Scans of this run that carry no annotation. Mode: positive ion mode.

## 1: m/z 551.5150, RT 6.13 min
strong (>30%): 551.5140 80.9452 421.8077 300.3106 535.5248
medium (5-30%): 298.3407 344.9624 486.3262 372.8163 465.2366 507.9158 153.1652 313.3055 254.8291 522.2650 198.8555 308.8817 314.7808 297.2831 421.7732 463.1360 264.8455

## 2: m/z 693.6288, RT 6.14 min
strong (>30%): 676.6145 675.6057 439.3195 323.1361 677.5996
medium (5-30%): 369.0143 193.1212 256.8232 501.9076 549.4982 170.0586 691.5248 445.7459 251.1430 504.4034 690.4823 691.4679 277.2244 337.1097 651.4574 560.5224 133.0801

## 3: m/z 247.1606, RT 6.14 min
strong (>30%): 124.0856
medium (5-30%): 125.0901
weak (<5%): 189.0116 165.9534 148.0863 165.1175 136.0250 189.0887

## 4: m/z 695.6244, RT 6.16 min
strong (>30%): 693.6183
medium (5-30%): 675.5941 676.5928 560.5333 442.3201 678.6176 425.3924 677.6163 247.8542 311.2891 693.5311 213.9788 446.8140 248.9190 480.0248 551.2308 692.5195 692.7290 324.8297 676.3885 190.9039 361.1602

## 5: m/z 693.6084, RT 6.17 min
strong (>30%): 693.6174
medium (5-30%): 675.6088 677.5843 676.6367 235.1301 675.5657 420.1854 191.0139 206.8957
weak (<5%): 82.9419 614.7867 187.0302 498.3895 107.9664 336.8131 586.3812 380.9405 647.7238 440.3079 646.7007 329.7928 466.9470

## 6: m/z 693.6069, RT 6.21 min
strong (>30%): 693.6095
medium (5-30%): 676.6006 677.5930 435.1176 80.9503 221.1167 408.7771 451.2830 691.2977 302.8157 581.4164 652.8288 190.9008 548.2111 689.4056 184.8869 338.8717 659.9484
weak (<5%): 248.9905 347.7863 360.3195 455.7000

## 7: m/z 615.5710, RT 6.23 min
strong (>30%): 559.5068 206.8977 384.1780 134.0176 415.3564 440.9453 488.6509 300.8153 611.9206 437.2059 428.9709 600.1367 450.9269 612.9678 138.9008 292.0819 332.8384 338.8881 229.0177 281.0950 446.9229 451.8709

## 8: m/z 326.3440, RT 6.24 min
strong (>30%): 326.3473
medium (5-30%): 314.0891 187.9896 115.9549 300.0450 80.9458 263.8881 107.9654 158.9637 262.1461 140.9085 309.2021 280.1036 243.8825 316.9948 90.9753

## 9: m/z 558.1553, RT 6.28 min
strong (>30%): 90.9768 277.8068 417.1203 242.8505 512.7421 384.9616 429.7803 200.8652 207.1013 398.9727 223.0965 342.7733 494.0035 216.9155 417.8307 279.9613 556.3307 387.9262 436.9805 442.3004 254.1038 354.9286

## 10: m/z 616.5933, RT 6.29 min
strong (>30%): 616.5867 393.9678 289.9427
medium (5-30%): 559.5240 477.9870 614.4873 293.1226 415.9720 540.0117 558.0195 323.8805 173.9890 330.9433 381.2621 312.9327 191.8729 189.9629 333.9475 346.7924 149.0412 405.0700 497.3757

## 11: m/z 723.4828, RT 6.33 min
strong (>30%): 685.4385
medium (5-30%): 686.4364 663.4440 663.4708 664.4650 608.3979 439.2046 495.2613 607.3939 551.3272 609.4365 440.2041 687.4219 609.3952 440.7646 510.9712 343.2163 413.8588 189.8858 552.3441 665.4565
weak (<5%): 256.8234

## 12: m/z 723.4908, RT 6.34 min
strong (>30%): 685.4344 663.4512 686.4439
medium (5-30%): 607.3900 664.4574 608.3889 551.3275 437.1974 554.9629 254.8262 495.2602 496.2679
weak (<5%): 439.1994 439.3148 296.1666 181.0470 337.0082 191.1035 493.6840 444.7418 80.9466 383.1372

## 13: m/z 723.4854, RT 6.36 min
strong (>30%): 685.4308 663.4524 686.4373
medium (5-30%): 607.3870 552.3363 608.4002 551.3299 495.2695 439.2020 664.4631 665.4496
weak (<5%): 687.4415 327.0769 327.8309 658.8180 666.4573 704.0424 220.8447 332.1223 433.1624 440.2031 685.2552

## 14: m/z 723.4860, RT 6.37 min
strong (>30%): 685.4343 686.4392 663.4516
medium (5-30%): 664.4569 607.3856 495.2634 608.3945 551.3222 552.3409 439.2011 687.4373
weak (<5%): 383.1439 496.2642 299.1158 609.3942 160.9825 244.8557 662.3842

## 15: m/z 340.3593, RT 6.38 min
strong (>30%): 340.3624
medium (5-30%): 338.3423 321.3091 133.0070 178.1668 242.8427 322.3279 136.1162 215.8630 226.2146 252.2445 280.9433 306.1276 284.1400 294.1357 139.1132 123.1134 298.2327 298.9766
weak (<5%): 305.1650

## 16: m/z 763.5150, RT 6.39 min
strong (>30%): 101.0698
medium (5-30%): 761.5465 481.8637 530.7105 663.4715 533.4474 335.7899 381.1703 653.1229 102.0652 726.3740 264.9919 187.9959 247.9515 620.4691 365.1387 423.7528 721.2485 236.8929 648.5685 181.0893 118.9703

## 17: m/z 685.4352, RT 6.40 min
strong (>30%): 685.4352
weak (<5%): 445.0429

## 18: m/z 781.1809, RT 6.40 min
strong (>30%): 781.1882
medium (5-30%): 355.0692 663.4526 356.0700 225.0585 445.1147 358.8667 766.5203 393.9369
weak (<5%): 116.0845 765.6121 200.2441 231.0328 523.9258 737.8862 372.1074 494.9849 195.0040 223.0595 301.0654 393.1079 436.6910

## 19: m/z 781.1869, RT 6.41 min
strong (>30%): 781.1883
medium (5-30%): 372.1050
weak (<5%): 371.1068 373.1041 356.0712 355.0690 359.0290 429.0770 357.0678 225.0618 375.1063 223.0629 446.1244 447.1150 445.1194 298.0822 430.0909 299.0632 753.5708 342.0191 504.1254 284.0479

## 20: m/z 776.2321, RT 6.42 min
strong (>30%): 355.0690 371.1016 359.0286 223.0637 299.0605 445.1230 281.0484 356.0690
medium (5-30%): 372.1025 297.0826 447.1213 429.0866 373.1067 358.0680 298.0834 357.0732 505.0883 341.0169 446.1301 415.0363 225.0638 285.0089

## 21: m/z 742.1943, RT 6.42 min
strong (>30%): 299.0599 281.0522 415.0408 429.0916 355.0690 685.4393
medium (5-30%): 149.0456 503.1027 359.0302 341.0123 301.0569 282.0541 167.0552 300.0556 283.0437 207.0302 504.0864 418.0323 239.0902 80.9477 266.9974 326.9639

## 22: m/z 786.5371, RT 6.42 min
strong (>30%): 783.1879 784.1879
medium (5-30%): 782.1935 663.4577
weak (<5%): 664.4456 124.0843 552.3359 784.0290 305.7849 138.8454 123.0900 536.6571 608.3936 227.8718 302.2327 551.3284 595.3414 260.8174 782.3939 669.4331 497.0804 503.1351

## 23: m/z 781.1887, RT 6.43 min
strong (>30%): 781.1888
medium (5-30%): 373.1041 371.0999 372.1005
weak (<5%): 355.0703 357.0710 356.0712 431.0902 445.1231 299.0636 300.0687 223.0668 503.1056 301.0547 287.0032 224.0613 447.1163 356.0309 361.0360 505.1097 429.0826 446.1243

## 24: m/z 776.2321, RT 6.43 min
strong (>30%): 371.1024 355.0719 372.1051 356.0685 445.1241 299.0654
medium (5-30%): 429.0880 223.0653 373.0928 447.1141 503.1055 359.0276 225.0422 357.0688 285.0119 267.0010 431.0880 297.0855 430.0869 415.0323 281.0520 221.0856

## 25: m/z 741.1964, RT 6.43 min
strong (>30%): 299.0606 221.0842 503.1100 281.0534 685.4377
medium (5-30%): 429.0897 301.0617 359.0292 415.0357 300.0653 225.0448 149.0437 167.0568 342.0312 430.0854 504.1115 505.1181 416.0310 239.0923 360.0319 313.1201 356.0702

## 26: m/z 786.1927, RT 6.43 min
strong (>30%): 783.1878 782.1884 784.1917
medium (5-30%): 786.1923 124.0867
weak (<5%): 782.0850 495.2701 375.8384 782.2646 664.4603 666.5320 608.4007 739.3197 125.0862 256.8315 782.9973 619.5458 123.0918 402.7650 663.4426 280.9529 481.9753

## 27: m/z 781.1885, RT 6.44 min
strong (>30%): 781.1909
medium (5-30%): 355.0705 373.0995 446.1201
weak (<5%): 372.1016 371.0969 447.1143 223.0613 300.0651 285.0135 429.0978 375.0947 374.1004 298.0875 778.2305 445.1306 430.0859 431.0938 227.0211 117.1090 628.0519 358.0624

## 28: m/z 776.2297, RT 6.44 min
strong (>30%): 371.0968 355.0673 445.1212 297.0822 223.0651 429.0913 299.0638
medium (5-30%): 373.1063 282.0581 356.0724 374.0963 372.1032 446.1315 113.0699 447.1199 776.2277 359.0273 224.0706 504.1094 167.0546 281.0484 225.0440

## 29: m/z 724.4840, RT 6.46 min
strong (>30%): 685.4338 686.4385
medium (5-30%): 663.4518 551.3245 607.3977 664.4519 687.4502 495.2667 608.3936
weak (<5%): 552.3353 439.2056 496.2718 440.2088 663.5420

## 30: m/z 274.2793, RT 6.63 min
strong (>30%): 107.9599 245.0678 256.2615 213.1323

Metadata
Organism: Homo sapiens
Instrument: maXis
This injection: run type: standard
Study: DrugMetabolism
